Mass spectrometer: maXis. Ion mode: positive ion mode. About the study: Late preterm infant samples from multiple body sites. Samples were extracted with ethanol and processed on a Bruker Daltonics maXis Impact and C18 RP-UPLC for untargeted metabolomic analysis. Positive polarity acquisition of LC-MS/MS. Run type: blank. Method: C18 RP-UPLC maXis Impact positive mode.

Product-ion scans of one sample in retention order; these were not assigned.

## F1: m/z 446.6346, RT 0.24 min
97.029 0.05; 126.055 0.20; 138.056 0.58; 139.059 0.05; 143.000 0.03; 144.067 0.14; 158.996 0.09; 161.009 0.04; 168.065 0.12; 170.999 0.08; 177.007 0.11; 185.012 0.04; 186.077 0.19; 187.082 0.05; 189.007 0.12; 191.039 0.08; 201.008 0.05; 203.019 0.05; 203.051 0.04; 204.087 0.27; 207.017 0.03; 219.018 0.10; 231.017 0.04; 237.024 0.05; 242.034 0.05; 260.049 0.03; 261.029 0.22; 279.039 1.00; 280.044 0.06; 281.069 0.03; 284.077 0.05; 297.050 0.04; 321.050 0.18; 322.051 0.05; 366.137 0.07; 374.107 0.05

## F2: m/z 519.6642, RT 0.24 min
85.029 0.15; 91.040 0.32; 97.029 0.13; 126.054 0.09; 127.039 0.35; 138.055 0.59; 145.049 0.42; 163.060 1.00; 168.066 0.32; 170.997 0.06; 177.006 0.07; 186.078 0.18; 189.006 0.07; 191.042 0.07; 200.045 0.04; 204.087 0.32; 219.019 0.07; 221.061 0.06; 242.034 0.08; 260.997 0.04; 261.030 0.24; 263.059 0.10; 272.069 0.12; 279.040 0.82; 280.043 0.08; 281.072 0.06; 284.078 0.06; 293.080 0.05; 321.051 0.42; 337.106 0.22; 338.107 0.07; 357.101 0.06; 365.110 0.05; 366.140 0.18; 381.077 0.06; 447.135 0.18

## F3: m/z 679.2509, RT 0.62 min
337.106 0.51; 338.109 0.10; 365.136 1.00; 366.141 0.19

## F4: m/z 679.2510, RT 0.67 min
337.106 0.49; 338.110 0.10; 365.137 1.00; 366.140 0.24

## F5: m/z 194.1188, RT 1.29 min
107.049 0.06; 121.031 0.17; 135.044 0.29; 149.024 1.00; 149.051 0.04; 150.026 0.06

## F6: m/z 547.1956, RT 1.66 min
233.082 0.17; 337.106 1.00; 338.111 0.14

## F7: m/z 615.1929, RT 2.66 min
301.076 0.13; 337.108 1.00; 338.111 0.19

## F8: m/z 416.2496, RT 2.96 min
84.082 0.04; 99.045 0.03; 102.093 0.04; 115.041 0.06; 123.118 0.21; 159.068 0.28; 176.093 0.04; 216.126 1.00; 217.129 0.09; 242.142 0.05

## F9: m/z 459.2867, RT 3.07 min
81.072 0.06; 89.060 0.10; 102.092 0.07; 120.082 0.06; 123.119 0.21; 149.062 0.12; 159.070 0.13; 179.006 0.06; 216.078 0.05; 216.127 1.00; 217.133 0.11; 242.142 0.08

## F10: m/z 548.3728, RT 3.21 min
89.062 0.06; 123.117 0.05; 133.087 0.15; 145.053 0.05; 177.116 0.06; 221.138 0.04; 233.083 0.09; 337.110 1.00; 338.080 0.05; 338.113 0.20; 346.157 0.08; 347.162 0.07; 407.062 0.07; 503.315 0.05; 546.268 0.04; 548.370 0.06

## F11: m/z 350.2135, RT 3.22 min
81.070 0.07; 84.081 0.07; 99.045 0.09; 101.024 0.05; 102.093 0.10; 115.041 0.08; 123.119 0.36; 143.098 0.17; 145.052 0.44; 149.062 0.04; 159.068 0.24; 202.111 1.00; 203.115 0.08; 216.127 0.33; 217.130 0.05; 228.127 0.07; 243.153 0.04; 324.224 0.07

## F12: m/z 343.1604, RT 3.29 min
105.035 0.98; 106.038 0.07; 163.079 1.00; 164.081 0.11; 185.119 0.05; 215.030 0.03

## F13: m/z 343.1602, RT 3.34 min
105.036 1.00; 106.038 0.13; 130.126 0.04; 149.063 0.04; 163.079 0.94; 164.082 0.11

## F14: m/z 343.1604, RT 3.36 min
105.035 0.91; 106.039 0.06; 163.078 1.00; 164.082 0.11; 185.120 0.04; 202.115 0.04

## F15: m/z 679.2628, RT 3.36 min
337.111 0.42; 338.113 0.10; 365.142 1.00; 366.146 0.20

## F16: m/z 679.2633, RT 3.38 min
337.112 0.48; 338.115 0.10; 365.143 1.00; 366.147 0.20

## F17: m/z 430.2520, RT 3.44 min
84.083 0.03; 99.046 0.05; 102.093 0.06; 115.041 0.12; 123.119 0.16; 159.068 0.30; 176.096 0.04; 216.128 1.00; 217.131 0.10; 242.143 0.06; 430.251 0.11

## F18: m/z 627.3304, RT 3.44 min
84.083 0.03; 129.107 0.04; 337.115 0.03; 373.094 0.03; 391.089 0.03; 478.005 0.03; 542.026 0.05; 560.025 0.04; 569.326 0.03; 623.047 0.07; 624.048 0.69; 625.048 0.18; 627.332 1.00

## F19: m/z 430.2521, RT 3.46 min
81.072 0.05; 84.083 0.04; 99.046 0.07; 102.093 0.05; 115.042 0.16; 123.120 0.14; 149.064 0.04; 159.068 0.34; 216.128 1.00; 217.132 0.14; 242.145 0.08; 430.253 0.11

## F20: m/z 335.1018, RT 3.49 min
103.041 0.11; 105.036 0.20; 106.039 0.06; 149.063 1.00; 150.066 0.44; 162.110 0.04; 179.004 0.03; 185.046 0.06; 197.017 0.06; 202.109 0.03; 207.060 0.07; 215.030 0.10; 215.057 0.19; 227.111 0.03; 233.075 0.04; 245.068 0.15; 251.086 0.10; 275.078 0.11; 277.100 0.06; 293.153 0.03; 305.091 0.06; 321.125 0.05; 335.098 0.15

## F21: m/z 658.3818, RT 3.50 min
86.098 0.04; 129.102 0.06; 136.078 0.04; 149.060 0.03; 243.154 0.02; 337.111 0.03; 414.138 0.03; 658.383 1.00

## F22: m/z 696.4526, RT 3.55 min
87.047 0.05; 89.062 0.56; 131.072 0.08; 133.089 1.00; 134.092 0.05; 175.101 0.06; 177.116 0.41; 178.119 0.05; 221.144 0.10; 265.170 0.05; 679.424 0.27; 680.429 0.08; 696.451 0.19

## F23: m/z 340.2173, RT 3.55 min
73.031 0.06; 89.061 0.26; 102.069 0.07; 105.035 0.95; 106.039 0.05; 133.088 0.14; 149.062 0.06; 163.079 1.00; 247.102 0.03; 338.118 0.17

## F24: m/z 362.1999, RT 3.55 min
89.061 0.09; 105.035 1.00; 133.086 0.11; 149.019 0.05; 163.080 0.96; 164.083 0.12; 207.060 0.11; 233.074 0.09; 252.096 0.05; 277.102 0.10; 278.111 0.05; 359.196 0.05; 359.688 0.11; 362.197 0.19

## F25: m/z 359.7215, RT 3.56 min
89.063 0.15; 105.036 0.90; 106.040 0.08; 123.118 0.07; 133.088 0.14; 145.052 0.10; 163.031 0.07; 163.079 1.00; 164.083 0.13; 174.073 0.07; 183.081 0.07; 196.093 0.04; 202.112 0.10; 207.057 0.10; 215.029 0.05; 216.129 0.06; 218.105 0.12; 233.078 0.12; 240.118 0.06; 251.087 0.22; 277.101 0.19; 321.131 0.08; 337.180 0.09

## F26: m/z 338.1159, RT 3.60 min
105.037 0.55; 149.028 0.16; 215.027 0.15; 338.116 1.00

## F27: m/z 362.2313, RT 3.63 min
73.031 0.11; 89.063 0.28; 102.069 0.05; 105.036 1.00; 106.039 0.10; 107.073 0.06; 124.089 0.07; 133.090 0.20; 149.063 0.06; 163.079 0.94; 164.081 0.21; 177.115 0.06; 243.099 0.06

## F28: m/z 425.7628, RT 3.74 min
89.062 1.00; 105.036 0.12; 120.084 0.09; 133.089 0.92; 144.082 0.31; 149.024 0.09; 153.001 0.14; 162.980 0.14; 177.115 0.34; 180.994 0.42; 189.050 0.09; 196.091 0.15; 199.008 0.10; 207.058 0.33; 218.105 0.15; 221.145 0.14; 233.073 0.14; 240.121 0.17; 251.084 0.23; 277.104 0.24; 365.152 0.14; 403.217 0.34; 403.721 0.11

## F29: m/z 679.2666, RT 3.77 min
129.105 0.04; 337.113 0.54; 338.116 0.09; 365.145 1.00; 366.148 0.24; 367.152 0.03

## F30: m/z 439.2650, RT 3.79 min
58.045 0.05; 73.029 0.12; 80.057 0.18; 87.047 0.08; 89.062 1.00; 102.070 0.16; 103.043 0.04; 105.034 0.06; 123.120 0.04; 124.085 0.17; 131.075 0.05; 133.090 0.99; 134.092 0.06; 144.080 0.10; 146.098 0.04; 149.067 0.05; 155.103 0.05; 175.100 0.06; 177.117 0.39; 199.096 0.05; 210.155 0.05; 215.028 0.09; 221.148 0.08; 233.078 0.04; 391.204 0.04; 399.095 0.05; 435.238 0.05; 437.244 0.07

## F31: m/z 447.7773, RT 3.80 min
87.048 0.07; 89.062 0.72; 102.069 0.11; 124.084 0.09; 133.090 1.00; 134.095 0.08; 136.080 0.09; 144.080 0.22; 166.091 0.14; 177.116 0.41; 196.092 0.14; 207.062 0.11; 218.100 0.07; 221.142 0.20; 233.078 0.14; 240.117 0.12; 243.127 0.07; 251.086 0.15; 262.129 0.09; 277.105 0.16; 284.147 0.12; 347.149 0.09; 391.203 0.07; 425.230 0.21

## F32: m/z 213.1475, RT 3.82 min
95.009 0.08; 105.038 0.06; 111.040 0.24; 113.019 0.27; 127.035 0.06; 129.051 1.00; 130.053 0.08; 131.031 0.14; 145.047 0.33; 146.049 0.04; 149.063 0.04; 179.103 0.07; 195.099 0.03; 195.136 0.13; 213.148 0.16

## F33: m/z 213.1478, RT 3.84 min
95.009 0.06; 105.037 0.08; 111.040 0.16; 113.020 0.29; 127.036 0.04; 129.051 1.00; 130.053 0.07; 131.030 0.11; 145.047 0.25; 179.105 0.06; 195.137 0.09; 213.148 0.09

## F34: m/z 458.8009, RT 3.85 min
73.032 0.07; 80.056 0.08; 87.043 0.07; 89.062 0.94; 102.069 0.26; 105.036 0.07; 107.072 0.06; 124.086 0.29; 131.074 0.06; 133.090 1.00; 144.080 0.08; 149.064 0.19; 155.105 0.13; 175.097 0.06; 177.118 0.46; 221.142 0.07; 287.154 0.06; 305.118 0.06; 457.249 0.10

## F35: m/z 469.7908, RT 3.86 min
89.063 1.00; 102.069 0.26; 120.084 0.10; 124.084 0.17; 131.075 0.10; 133.090 0.68; 144.078 0.10; 166.095 0.25; 177.118 0.44; 196.095 0.10; 207.060 0.16; 221.143 0.16; 240.124 0.11; 251.086 0.10; 262.132 0.18; 265.174 0.10; 277.106 0.10; 337.115 0.20; 435.231 0.11; 447.243 0.14

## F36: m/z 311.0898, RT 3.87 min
92.052 0.19; 108.047 0.34; 127.054 0.03; 141.057 0.03; 149.064 0.04; 154.066 0.09; 155.073 0.08; 156.016 0.40; 156.081 1.00; 157.084 0.07; 173.063 0.07; 218.029 0.08; 230.087 0.04; 245.110 0.12; 311.090 0.20

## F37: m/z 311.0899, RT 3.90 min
92.052 0.22; 108.047 0.39; 127.054 0.03; 141.057 0.04; 154.066 0.11; 155.073 0.09; 156.016 0.41; 156.081 1.00; 157.084 0.07; 173.063 0.08; 218.029 0.08; 230.087 0.04; 245.110 0.11; 311.090 0.18

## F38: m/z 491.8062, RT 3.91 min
87.048 0.05; 89.062 0.27; 102.072 0.09; 103.041 0.06; 105.037 0.10; 124.085 0.09; 133.090 1.00; 144.080 0.13; 146.063 0.06; 149.063 0.17; 155.106 0.07; 166.094 0.10; 177.117 0.33; 188.111 0.06; 221.146 0.12; 251.088 0.07; 262.139 0.06; 332.085 0.06; 333.073 0.22; 334.108 0.07; 385.059 0.16

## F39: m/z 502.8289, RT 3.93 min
73.031 0.05; 80.056 0.06; 87.048 0.11; 89.062 0.71; 102.072 0.12; 120.085 0.03; 124.084 0.14; 129.105 0.04; 133.089 1.00; 134.092 0.06; 144.081 0.12; 146.099 0.05; 155.103 0.05; 166.093 0.05; 175.102 0.04; 177.117 0.38; 178.121 0.06; 188.108 0.06; 221.145 0.05; 337.113 0.10; 385.061 0.04; 435.232 0.06; 501.277 0.21

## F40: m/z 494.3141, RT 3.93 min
58.044 0.05; 73.031 0.14; 80.056 0.11; 87.045 0.21; 89.062 1.00; 90.067 0.09; 102.071 0.22; 103.048 0.05; 105.039 0.05; 110.073 0.05; 111.076 0.10; 124.085 0.23; 129.106 0.06; 133.090 0.98; 146.097 0.05; 149.061 0.07; 155.104 0.18; 177.117 0.39; 197.018 0.05; 333.071 0.08; 337.118 0.09; 475.113 0.05; 491.777 0.07
